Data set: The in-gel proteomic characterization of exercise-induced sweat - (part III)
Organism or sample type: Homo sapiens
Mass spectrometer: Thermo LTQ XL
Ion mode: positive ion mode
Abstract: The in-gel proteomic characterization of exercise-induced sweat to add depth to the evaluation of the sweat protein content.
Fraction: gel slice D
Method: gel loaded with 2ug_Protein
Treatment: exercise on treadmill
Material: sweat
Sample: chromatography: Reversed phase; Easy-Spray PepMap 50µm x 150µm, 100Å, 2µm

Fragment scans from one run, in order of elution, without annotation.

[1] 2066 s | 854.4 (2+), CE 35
836.5 <100>
1132.6 <65>
697.5 <44>
958.6 <42>
1045.6 <39>
610.4 <30>
726.1 <27>
1133.6 <25>
558.2 <21>
901.5 <20>
837.6 <19>
782.4 <18>
1046.6 <16>
827.7 <16>
959.5 <15>
845.4 <14>
783.1 <12>
1279.8 <12>
777.5 <11>
645.4 <11>
993.5 <11>
732.5 <10>

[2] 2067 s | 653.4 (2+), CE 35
779.5 <100>
643.8 <65>
907.5 <56>
664.4 <56>
622.3 <51>
780.5 <48>
1020.7 <44>
634.7 <31>
397.3 <29>
284.1 <28>
665.6 <26>
478.4 <25>
603.8 <25>
604.4 <23>
908.6 <22>
640.4 <22>
635.5 <21>
1021.7 <19>
623.4 <16>
525.4 <16>
554.5 <13>
566.3 <13>

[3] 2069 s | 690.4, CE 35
672.4 <100>
655.4 <94>
673.4 <85>
447.3 <57>
654.6 <28>
628.4 <25>
646.4 <16>
276.3 <16>
390.3 <14>
629.5 <14>
637.4 <12>
671.7 <11>
498.3 <11>
633.5 <10>
499.3 <10>
471.3 <9>
516.3 <8>
611.4 <8>
599.1 <5>
481.2 <5>
600.3 <5>
610.6 <5>

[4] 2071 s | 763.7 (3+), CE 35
745.6 <100>
1029.0 <87>
692.5 <77>
877.6 <72>
1029.7 <68>
881.1 <66>
841.8 <62>
707.0 <61>
529.5 <60>
746.6 <58>
1058.6 <52>
972.5 <50>
698.1 <49>
727.4 <49>
799.7 <45>
958.6 <43>
1040.6 <43>
1057.9 <42>
625.4 <40>
915.4 <39>
973.4 <32>
1009.0 <31>

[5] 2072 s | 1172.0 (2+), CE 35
841.5 <100>
1068.6 <83>
1154.1 <63>
1633.8 <53>
1345.8 <50>
1432.7 <47>
1056.7 <41>
1154.7 <39>
784.5 <35>
580.4 <35>
1634.9 <33>
1288.7 <30>
1069.6 <29>
1011.6 <25>
1100.5 <25>
1433.9 <23>
842.6 <23>
1780.9 <22>
1576.8 <22>
1484.6 <21>
1145.5 <21>
1519.8 <19>

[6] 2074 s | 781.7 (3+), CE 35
763.5 <100>
764.4 <79>
666.5 <29>
753.4 <18>
746.5 <16>
620.2 <15>
765.5 <15>
668.5 <11>
749.2 <10>
745.7 <10>
375.2 <10>
760.6 <9>
736.4 <9>
737.5 <9>
553.3 <9>
773.0 <9>
665.8 <9>
747.4 <8>
766.5 <8>
667.8 <7>
767.6 <6>
447.3 <6>

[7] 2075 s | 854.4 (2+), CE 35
836.8 <100>
1132.6 <68>
697.5 <52>
958.6 <49>
1045.5 <46>
726.1 <35>
610.4 <32>
1133.6 <29>
782.4 <24>
558.4 <22>
836.0 <20>
959.6 <19>
844.6 <19>
901.6 <18>
1046.5 <17>
783.1 <16>
1279.6 <16>
827.8 <14>
993.5 <13>
732.3 <11>
1336.7 <11>
645.3 <11>

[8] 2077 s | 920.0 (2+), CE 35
902.5 <100>
1181.7 <58>
897.9 <54>
1252.6 <47>
898.7 <44>
889.2 <40>
901.2 <39>
842.1 <34>
749.5 <31>
1182.7 <31>
550.4 <26>
1124.7 <24>
1253.6 <24>
621.4 <23>
888.2 <20>
1067.6 <19>
896.7 <19>
820.0 <18>
1010.6 <16>
953.6 <15>
890.1 <14>
692.4 <14>

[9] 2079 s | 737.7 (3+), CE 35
1033.3 <100>
726.4 <71>
905.2 <62>
403.2 <49>
710.9 <48>
896.9 <46>
766.4 <44>
663.4 <44>
878.3 <43>
854.4 <36>
791.6 <34>
998.1 <32>
991.6 <31>
720.4 <31>
934.5 <30>
775.0 <30>
1025.3 <27>
1024.4 <27>
962.2 <26>
560.8 <26>
516.3 <24>
806.5 <24>

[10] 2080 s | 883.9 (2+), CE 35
749.4 <100>
865.8 <59>
1000.5 <46>
866.6 <34>
862.6 <27>
662.4 <26>
1330.6 <24>
419.3 <19>
1018.4 <19>
1348.5 <19>
766.6 <18>
975.5 <17>
777.5 <15>
765.5 <15>
637.5 <13>
1087.4 <12>
731.4 <10>
860.8 <10>
856.8 <9>
690.3 <9>
733.6 <9>
774.3 <9>

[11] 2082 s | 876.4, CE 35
860.5 <100>
861.5 <83>
850.5 <49>
765.5 <41>
859.6 <37>
843.5 <16>
833.5 <14>
842.5 <12>
761.4 <12>
779.4 <11>
551.4 <10>
763.5 <9>
832.6 <9>
692.4 <8>
749.3 <8>
664.4 <6>
650.4 <6>
774.5 <6>
834.5 <5>
764.7 <5>
651.4 <5>
747.4 <5>

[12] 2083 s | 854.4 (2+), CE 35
836.8 <100>
1132.6 <62>
697.4 <47>
1045.5 <44>
958.5 <43>
610.4 <28>
782.7 <27>
726.1 <26>
1133.7 <26>
558.3 <19>
901.5 <19>
1046.5 <18>
959.5 <15>
827.7 <14>
844.6 <13>
645.5 <13>
698.4 <11>
1279.7 <11>
993.5 <11>
1336.8 <11>
553.4 <10>
732.3 <9>

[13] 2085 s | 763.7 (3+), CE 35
745.5 <100>
746.4 <86>
1029.4 <27>
747.3 <24>
958.7 <24>
754.5 <20>
707.2 <19>
1058.3 <18>
735.4 <18>
616.6 <18>
728.6 <14>
877.5 <14>
529.4 <14>
692.5 <13>
648.5 <13>
881.0 <13>
752.7 <13>
755.2 <13>
602.9 <13>
691.6 <12>
751.7 <11>
1040.6 <11>

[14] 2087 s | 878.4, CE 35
860.5 <100>
861.5 <81>
765.4 <45>
850.6 <44>
859.6 <36>
843.4 <16>
833.5 <12>
842.4 <12>
779.3 <10>
761.6 <10>
551.4 <9>
664.3 <9>
692.4 <8>
763.5 <7>
650.5 <6>
814.6 <6>
747.3 <5>
832.5 <5>
774.4 <5>
792.2 <5>
480.3 <5>
749.5 <5>

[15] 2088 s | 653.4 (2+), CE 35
779.4 <100>
664.4 <54>
643.7 <51>
907.5 <42>
622.4 <38>
780.5 <29>
284.2 <29>
1020.7 <29>
644.6 <27>
478.4 <26>
397.2 <26>
525.3 <25>
603.9 <25>
640.4 <23>
635.5 <22>
908.6 <22>
566.2 <22>
665.6 <20>
634.6 <20>
623.4 <16>
1021.7 <13>
624.4 <12>

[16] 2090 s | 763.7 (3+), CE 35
746.4 <100>
745.4 <71>
1029.2 <35>
747.4 <32>
754.9 <23>
1058.2 <23>
727.5 <22>
719.3 <21>
733.7 <19>
529.4 <19>
785.2 <19>
958.8 <19>
877.7 <17>
692.5 <16>
735.5 <16>
751.2 <16>
535.2 <15>
706.0 <14>
1029.8 <14>
1040.6 <13>
707.5 <13>
881.2 <13>

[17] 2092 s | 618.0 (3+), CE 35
819.5 <100>
608.6 <48>
600.4 <40>
722.5 <27>
599.4 <26>
390.3 <22>
601.4 <18>
721.6 <14>
609.5 <10>
960.4 <10>
327.9 <10>
512.2 <9>
582.3 <9>
704.8 <9>
811.1 <8>
574.6 <8>
345.4 <8>
446.5 <8>
889.4 <8>
595.4 <8>
639.5 <8>
770.5 <7>

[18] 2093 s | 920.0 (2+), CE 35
902.6 <100>
898.3 <86>
1181.6 <67>
901.9 <58>
842.2 <49>
1252.6 <44>
749.4 <44>
889.5 <38>
901.0 <37>
897.5 <36>
820.2 <35>
550.4 <31>
888.8 <29>
1182.7 <27>
1067.6 <26>
621.4 <24>
1253.7 <23>
1124.6 <22>
887.8 <22>
896.3 <21>
782.8 <19>
904.9 <18>

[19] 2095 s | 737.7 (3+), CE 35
1033.6 <100>
711.1 <93>
726.5 <79>
997.8 <78>
905.1 <74>
663.5 <59>
403.3 <59>
848.6 <57>
878.4 <56>
791.6 <50>
1024.4 <47>
560.8 <46>
516.3 <45>
896.4 <45>
1032.9 <41>
720.7 <41>
775.0 <40>
839.9 <40>
897.1 <39>
991.7 <37>
1025.1 <36>
1091.5 <36>

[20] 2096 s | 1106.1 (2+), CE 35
1087.6 <100>
1088.7 <91>
1091.6 <55>
1069.5 <54>
1547.8 <49>
1333.7 <47>
878.5 <44>
991.6 <40>
1432.7 <40>
1334.7 <37>
1548.8 <36>
1220.6 <32>
779.3 <30>
957.3 <28>
956.6 <26>
664.4 <24>
1089.8 <22>
1092.6 <22>
1660.9 <22>
1221.6 <20>
1808.9 <18>
1433.7 <18>

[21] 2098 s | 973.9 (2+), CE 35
777.4 <100>
690.4 <44>
1152.4 <35>
956.6 <33>
890.6 <28>
955.8 <27>
447.3 <22>
1170.5 <22>
1239.5 <20>
1039.3 <19>
1482.5 <17>
1257.5 <14>
633.4 <14>
778.5 <14>
841.4 <14>
842.2 <12>
1003.8 <10>
1153.5 <8>
1221.5 <8>
1500.1 <7>
1057.4 <7>
759.5 <7>

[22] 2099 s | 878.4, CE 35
860.6 <100>
861.5 <79>
850.4 <48>
859.7 <40>
765.5 <39>
843.5 <20>
833.5 <16>
842.4 <13>
761.4 <11>
779.3 <10>
764.7 <8>
551.3 <8>
763.5 <8>
692.4 <8>
774.3 <8>
747.4 <7>
664.4 <7>
762.6 <7>
650.4 <6>
792.3 <6>
834.6 <6>
832.4 <6>

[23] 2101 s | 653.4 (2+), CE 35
779.5 <100>
643.6 <70>
907.6 <49>
622.4 <43>
664.5 <40>
604.1 <40>
397.3 <35>
780.5 <34>
284.2 <30>
635.2 <28>
1020.7 <27>
636.1 <26>
478.3 <24>
525.5 <24>
566.5 <24>
644.6 <21>
908.5 <21>
640.3 <21>
665.5 <20>
1072.6 <16>
623.4 <15>
510.8 <13>

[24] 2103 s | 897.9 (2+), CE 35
777.5 <100>
1000.4 <41>
690.4 <40>
880.4 <33>
778.5 <27>
447.3 <21>
1018.4 <15>
1330.6 <14>
1001.4 <13>
633.4 <13>
1087.5 <11>
1003.6 <11>
774.4 <10>
1348.6 <10>
691.5 <9>
887.2 <8>
872.6 <8>
1331.5 <7>
1105.5 <6>
890.6 <6>
1144.5 <5>
873.6 <5>

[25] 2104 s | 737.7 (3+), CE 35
711.1 <100>
997.8 <79>
1033.7 <76>
905.0 <75>
725.9 <73>
663.5 <72>
1033.0 <67>
403.2 <66>
726.6 <64>
775.2 <59>
896.5 <58>
962.2 <56>
791.6 <55>
766.7 <53>
905.6 <53>
878.6 <52>
1024.4 <51>
720.7 <51>
561.2 <50>
840.2 <48>
589.5 <46>
854.5 <46>

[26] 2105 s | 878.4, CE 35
860.4 <100>
861.4 <82>
850.5 <45>
765.6 <30>
859.5 <28>
843.5 <15>
833.5 <12>
842.5 <12>
779.3 <10>
764.8 <10>
761.5 <10>
664.4 <8>
692.5 <8>
551.2 <8>
774.3 <6>
650.5 <6>
748.4 <6>
832.5 <6>
480.3 <6>
763.5 <5>
747.3 <5>
749.4 <5>

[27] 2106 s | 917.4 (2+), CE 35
895.7 <100>
790.0 <96>
900.7 <73>
899.7 <49>
887.3 <42>
909.5 <29>
886.4 <28>
1578.9 <27>
1030.6 <24>
896.6 <24>
1266.8 <22>
589.4 <20>
787.6 <19>
759.5 <18>
781.0 <17>
795.3 <16>
943.5 <15>
873.6 <14>
688.8 <13>
892.2 <13>
908.4 <13>
1108.7 <13>

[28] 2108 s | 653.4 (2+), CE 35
779.4 <100>
664.4 <67>
643.6 <58>
622.4 <56>
907.5 <53>
780.5 <51>
1020.7 <43>
604.2 <40>
284.0 <39>
397.2 <29>
908.6 <25>
665.6 <24>
634.8 <24>
640.5 <23>
1021.5 <22>
644.5 <22>
525.4 <21>
635.6 <20>
623.4 <20>
566.6 <19>
511.0 <19>
1072.7 <18>

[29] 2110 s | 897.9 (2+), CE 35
777.5 <100>
1000.4 <43>
690.4 <36>
880.3 <30>
778.5 <26>
447.3 <23>
1018.4 <16>
1330.6 <15>
1001.5 <13>
1003.6 <13>
633.4 <12>
1087.5 <11>
691.4 <10>
1348.6 <9>
774.4 <8>
872.5 <7>
1331.6 <7>
1105.5 <7>
887.4 <6>
890.6 <6>
869.3 <6>
982.5 <6>

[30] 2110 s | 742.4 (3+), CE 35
721.5 <100>
677.5 <98>
711.1 <79>
696.6 <72>
1033.3 <72>
731.3 <66>
990.8 <58>
805.6 <58>
724.5 <56>
617.1 <55>
561.0 <52>
725.4 <49>
890.7 <48>
878.4 <47>
766.3 <47>
730.6 <46>
417.3 <45>
530.5 <44>
905.3 <43>
1120.7 <41>
934.5 <40>
1024.8 <36>

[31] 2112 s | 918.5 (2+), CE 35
790.0 <100>
900.4 <78>
895.5 <78>
896.2 <51>
886.8 <41>
899.5 <32>
1030.6 <26>
787.5 <26>
1578.9 <26>
909.6 <25>
891.9 <25>
873.5 <24>
1266.8 <23>
795.2 <23>
887.6 <23>
908.6 <19>
589.5 <19>
901.3 <18>
943.5 <17>
781.1 <16>
688.7 <14>
759.6 <14>

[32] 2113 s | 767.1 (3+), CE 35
749.5 <100>
748.6 <68>
322.2 <59>
758.2 <32>
638.8 <29>
977.7 <29>
757.3 <26>
750.4 <26>
744.8 <25>
755.4 <22>
890.5 <19>
739.6 <17>
731.0 <16>
1077.3 <16>
754.5 <15>
734.8 <15>
732.4 <14>
721.6 <14>
1276.7 <13>
539.5 <13>
722.5 <13>
745.8 <13>

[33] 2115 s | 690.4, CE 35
672.3 <100>
655.4 <67>
673.4 <61>
447.3 <38>
628.3 <20>
654.4 <17>
276.2 <15>
646.4 <14>
390.3 <13>
629.4 <11>
498.2 <10>
471.3 <8>
637.4 <7>
611.4 <7>
680.8 <6>
516.3 <6>
633.5 <6>
481.1 <5>
244.1 <4>
638.2 <4>
499.3 <4>
644.3 <4>

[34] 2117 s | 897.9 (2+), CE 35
777.5 <100>
1000.4 <46>
690.4 <42>
880.2 <30>
447.3 <24>
1018.4 <19>
1330.6 <17>
1087.5 <13>
633.5 <13>
1348.5 <12>
1003.6 <12>
776.9 <11>
869.3 <9>
872.6 <8>
1105.4 <8>
774.4 <7>
982.5 <6>
887.3 <6>
759.5 <6>
1069.5 <5>
1144.5 <5>
875.2 <4>

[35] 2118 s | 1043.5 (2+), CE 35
1193.5 <100>
893.4 <98>
1025.8 <62>
875.5 <45>
1175.7 <30>
1176.6 <25>
876.6 <14>
1026.7 <14>
894.5 <9>
1007.4 <9>
992.5 <8>
974.4 <8>
1680.7 <8>
1094.7 <7>
1025.0 <7>
928.6 <6>
997.9 <6>
1022.4 <6>
1596.7 <6>
1194.7 <6>
990.4 <6>
1021.5 <5>

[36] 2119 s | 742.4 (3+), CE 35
721.4 <100>
731.1 <70>
677.5 <65>
696.5 <61>
725.2 <51>
678.5 <43>
766.6 <43>
530.4 <38>
805.6 <37>
990.6 <36>
890.8 <34>
710.7 <33>
934.3 <33>
848.6 <33>
905.0 <32>
878.5 <31>
617.1 <31>
840.0 <30>
826.7 <29>
711.5 <28>
687.6 <28>
446.3 <27>

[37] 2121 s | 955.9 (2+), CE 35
937.7 <100>
777.5 <73>
938.6 <49>
690.5 <32>
1134.7 <28>
1450.9 <23>
1163.7 <22>
933.3 <20>
1464.7 <15>
890.6 <14>
928.8 <14>
1221.3 <14>
447.3 <13>
1116.4 <13>
1003.7 <13>
1446.4 <11>
911.9 <10>
868.7 <9>
946.3 <9>
633.4 <9>
934.0 <8>
1521.4 <8>

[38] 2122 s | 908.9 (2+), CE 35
891.4 <100>
886.9 <68>
900.2 <66>
887.7 <65>
890.4 <60>
895.3 <50>
878.6 <37>
877.9 <29>
892.3 <29>
879.2 <28>
894.2 <23>
869.3 <21>
865.3 <20>
1542.6 <17>
885.9 <16>
799.3 <15>
873.4 <15>
830.8 <15>
870.1 <13>
882.8 <13>
901.1 <13>
872.3 <12>

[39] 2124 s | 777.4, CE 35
759.6 <100>
760.5 <79>
633.5 <36>
447.3 <33>
759.0 <23>
742.4 <22>
741.3 <18>
586.3 <16>
715.5 <16>
276.2 <13>
733.5 <12>
716.4 <10>
747.5 <10>
390.4 <10>
724.3 <9>
603.4 <8>
690.4 <8>
585.2 <8>
698.7 <6>
567.5 <6>
568.3 <5>
630.4 <5>

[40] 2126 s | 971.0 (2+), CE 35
905.0 <100>
1120.6 <83>
878.6 <72>
896.5 <71>
953.8 <65>
848.4 <59>
952.5 <55>
839.7 <46>
950.3 <40>
932.1 <35>
1063.5 <35>
1548.7 <31>
891.0 <26>
664.3 <24>
926.3 <24>
1420.7 <23>
948.5 <23>
779.4 <22>
991.6 <21>
821.4 <20>
878.0 <19>
831.0 <19>

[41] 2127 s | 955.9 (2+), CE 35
938.3 <100>
777.5 <81>
937.3 <54>
690.4 <47>
1116.6 <35>
890.6 <31>
1450.9 <28>
1163.6 <28>
1464.7 <24>
447.4 <21>
1221.6 <20>
933.3 <20>
1134.3 <19>
1521.9 <18>
1003.5 <17>
1446.7 <16>
1068.9 <15>
924.6 <13>
925.4 <13>
390.3 <12>
1292.6 <12>
633.3 <12>

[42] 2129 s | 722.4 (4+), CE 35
704.5 <100>
875.9 <100>
705.5 <91>
687.4 <49>
713.2 <40>
649.7 <30>
688.3 <20>
924.8 <18>
870.0 <16>
648.4 <14>
429.4 <14>
658.5 <14>
799.3 <14>
686.4 <13>
430.5 <11>
346.3 <11>
628.0 <11>
478.4 <10>
959.7 <9>
696.8 <9>
766.2 <9>
678.8 <9>

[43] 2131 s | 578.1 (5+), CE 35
657.6 <100>
696.7 <13>
540.8 <12>
656.9 <12>
599.9 <10>
653.1 <10>
560.5 <10>
694.2 <9>
568.3 <8>
631.9 <8>
699.1 <6>
567.7 <6>
650.2 <6>
627.7 <5>
720.7 <5>
563.2 <5>
632.5 <5>
689.7 <5>
837.9 <4>
685.5 <4>
415.2 <4>
559.8 <4>

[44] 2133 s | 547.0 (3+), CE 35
720.0 <100>
720.6 <78>
711.5 <11>
663.0 <10>
535.7 <10>
480.5 <9>
712.2 <8>
173.1 <7>
529.6 <6>
663.7 <6>
201.0 <5>
468.6 <5>
606.1 <4>
262.2 <3>
433.0 <3>

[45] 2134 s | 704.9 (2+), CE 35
944.7 <100>
781.5 <95>
668.4 <94>
687.2 <93>
686.4 <81>
1045.7 <74>
695.8 <50>
1158.8 <31>
505.4 <28>
465.2 <22>
571.0 <21>
610.2 <21>
579.9 <20>
723.4 <20>
447.1 <20>
650.3 <19>
886.5 <18>
688.3 <17>
628.4 <17>
404.5 <16>
1157.7 <15>
741.4 <15>

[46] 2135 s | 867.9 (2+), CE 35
737.1 <100>
1056.6 <92>
547.4 <70>
377.2 <48>
1358.6 <42>
1341.8 <41>
1057.6 <41>
660.5 <37>
1171.7 <34>
1170.7 <30>
476.4 <28>
850.3 <26>
1188.6 <26>
773.5 <25>
262.2 <25>
1259.6 <19>
1473.7 <19>
1359.6 <17>
662.4 <16>
1342.7 <16>
888.5 <16>
661.7 <14>

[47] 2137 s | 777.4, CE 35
759.5 <100>
760.4 <83>
633.5 <39>
447.3 <32>
742.5 <21>
758.9 <17>
715.4 <16>
741.5 <15>
586.4 <13>
733.5 <12>
276.3 <11>
716.4 <11>
747.4 <10>
603.2 <9>
585.4 <8>
390.3 <8>
568.2 <7>
630.3 <7>
690.3 <6>
724.3 <6>
402.3 <6>
698.5 <6>

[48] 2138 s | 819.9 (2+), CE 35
705.3 <100>
801.4 <88>
802.3 <73>
935.7 <61>
1082.7 <60>
961.7 <55>
1074.7 <48>
777.5 <44>
960.7 <43>
803.2 <42>
864.5 <41>
720.0 <39>
402.3 <38>
810.1 <30>
761.5 <30>
760.6 <27>
1073.6 <25>
704.5 <23>
711.4 <22>
1075.7 <22>
720.6 <21>
936.7 <21>

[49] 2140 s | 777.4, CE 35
759.5 <100>
760.5 <84>
633.4 <39>
447.3 <33>
742.4 <19>
741.4 <19>
758.9 <17>
586.4 <14>
733.4 <13>
715.6 <12>
276.2 <11>
585.2 <11>
716.6 <10>
390.3 <10>
747.5 <9>
603.3 <8>
724.5 <7>
690.4 <7>
698.4 <7>
630.3 <7>
568.3 <6>
715.0 <6>

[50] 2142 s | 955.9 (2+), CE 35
777.5 <100>
690.4 <35>
1450.7 <33>
938.6 <33>
937.9 <33>
1116.4 <31>
1134.5 <26>
890.5 <25>
1163.7 <24>
1003.5 <24>
1464.6 <22>
447.3 <22>
1446.6 <17>
1521.7 <16>
1292.6 <14>
633.5 <12>
1221.6 <12>
778.6 <12>
1203.6 <11>
1393.8 <10>
730.4 <9>
1432.7 <8>

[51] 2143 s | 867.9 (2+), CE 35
1056.6 <100>
736.9 <72>
547.4 <59>
1358.6 <41>
377.3 <38>
1341.7 <36>
850.4 <36>
849.2 <35>
1170.7 <34>
660.5 <32>
1188.7 <25>
1259.5 <20>
262.2 <20>
476.5 <18>
773.7 <17>
662.4 <14>
1473.8 <14>
1242.5 <14>
845.6 <13>
1171.7 <13>
645.2 <13>
679.4 <13>

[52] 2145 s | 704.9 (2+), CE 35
686.5 <100>
687.6 <53>
668.4 <32>
695.6 <27>
781.3 <17>
694.8 <15>
660.0 <13>
669.3 <13>
674.2 <12>
676.2 <11>
944.8 <11>
603.7 <10>
542.4 <10>
1158.6 <10>
681.3 <9>
616.8 <8>
493.3 <8>
495.1 <8>
650.3 <8>
692.8 <8>
640.6 <8>
544.4 <8>

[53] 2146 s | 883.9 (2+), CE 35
749.4 <100>
866.7 <51>
1000.4 <42>
750.5 <27>
662.4 <27>
866.0 <26>
862.6 <25>
419.3 <22>
1330.6 <22>
1348.5 <18>
1018.4 <18>
1001.5 <16>
975.6 <12>
1087.4 <12>
777.5 <12>
869.6 <11>
861.7 <11>
1331.6 <11>
774.4 <10>
863.5 <10>
865.4 <9>
605.3 <9>

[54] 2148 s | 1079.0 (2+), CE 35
1193.5 <100>
964.5 <73>
1175.5 <17>
1680.7 <13>
1176.6 <11>
1061.5 <11>
1041.5 <8>
946.4 <6>
1063.6 <6>
1060.9 <5>
1880.8 <5>
1264.6 <5>
1007.4 <4>
1581.6 <3>
1150.5 <3>
1032.7 <3>

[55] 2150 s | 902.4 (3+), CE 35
751.4 <100>
969.0 <65>
884.8 <64>
694.4 <44>
1137.1 <40>
1165.7 <35>
1006.5 <29>
887.2 <27>
1012.0 <26>
433.3 <25>
959.8 <24>
665.3 <22>
1222.7 <21>
1003.3 <21>
637.3 <20>
877.9 <19>
1063.7 <19>
752.4 <18>
890.6 <17>
883.5 <17>
1194.2 <17>
580.3 <17>

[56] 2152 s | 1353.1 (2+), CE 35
751.4 <100>
1772.8 <98>
1196.5 <84>
1038.6 <77>
1334.9 <58>
1774.0 <57>
951.5 <56>
1335.7 <55>
1514.8 <52>
1936.9 <51>
1936.0 <45>
1109.6 <35>
1715.9 <34>
1601.8 <32>
864.5 <30>
1649.7 <29>
752.5 <26>
1457.8 <25>
1658.9 <25>
1400.7 <23>
694.4 <23>
1736.7 <23>

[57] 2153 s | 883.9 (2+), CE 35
749.4 <100>
866.2 <67>
1000.5 <45>
865.3 <29>
662.4 <27>
862.4 <27>
1330.5 <20>
1348.5 <18>
419.5 <17>
1018.6 <15>
777.4 <14>
975.6 <14>
1087.7 <11>
690.4 <10>
605.4 <9>
869.9 <8>
774.3 <8>
861.2 <8>
869.2 <8>
852.7 <7>
853.8 <7>
731.3 <7>

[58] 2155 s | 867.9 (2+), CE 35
737.1 <100>
1056.6 <83>
547.3 <61>
377.2 <47>
1057.9 <45>
1341.7 <38>
1358.7 <35>
850.6 <32>
660.4 <29>
773.5 <28>
262.1 <26>
1170.7 <24>
1171.6 <24>
849.6 <23>
476.3 <20>
1359.7 <18>
1342.8 <17>
1473.7 <17>
1188.6 <17>
548.3 <16>
662.3 <15>
1259.6 <15>

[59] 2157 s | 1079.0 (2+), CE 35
1193.5 <100>
964.5 <70>
1061.5 <19>
1175.6 <18>
1680.7 <14>
1176.6 <9>
1060.4 <7>
1041.5 <6>
946.6 <4>
1063.8 <4>
1007.5 <4>
1264.6 <4>
1150.5 <4>
1880.9 <3>
997.9 <3>

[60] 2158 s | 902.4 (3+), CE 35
751.4 <100>
884.8 <59>
969.1 <55>
1137.1 <38>
694.4 <37>
887.2 <36>
883.9 <31>
878.0 <30>
960.1 <29>
1006.7 <27>
1165.7 <25>
637.3 <24>
881.0 <24>
997.5 <23>
872.1 <22>
1266.3 <22>
890.5 <20>
885.7 <19>
1222.9 <18>
1012.0 <18>
665.4 <16>
433.4 <16>

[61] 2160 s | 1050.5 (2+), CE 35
1032.7 <100>
1031.8 <75>
1193.6 <54>
907.7 <40>
889.5 <37>
1175.5 <29>
1022.7 <14>
1680.6 <14>
1028.8 <13>
988.9 <12>
907.1 <12>
1014.7 <12>
1723.8 <12>
1176.4 <12>
1006.5 <12>
806.3 <10>
997.0 <10>
1020.1 <10>
920.3 <10>
1004.7 <10>
1033.6 <9>
922.8 <9>

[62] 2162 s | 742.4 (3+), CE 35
724.5 <100>
721.5 <74>
678.5 <65>
730.4 <63>
725.4 <57>
696.5 <54>
675.2 <53>
990.7 <48>
731.2 <42>
677.4 <41>
710.9 <39>
1024.8 <38>
733.3 <38>
687.4 <36>
1105.7 <35>
695.2 <34>
530.3 <34>
676.4 <34>
788.5 <34>
904.7 <33>
789.5 <33>
805.7 <33>

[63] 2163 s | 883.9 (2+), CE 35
749.4 <100>
866.6 <69>
1000.5 <48>
662.3 <34>
750.4 <33>
862.6 <32>
419.3 <30>
865.8 <29>
1330.5 <22>
1018.4 <19>
1001.5 <19>
1348.5 <17>
777.4 <16>
975.6 <16>
1331.5 <14>
869.7 <12>
863.6 <12>
690.4 <12>
1087.5 <11>
857.7 <11>
1349.6 <11>
861.6 <10>
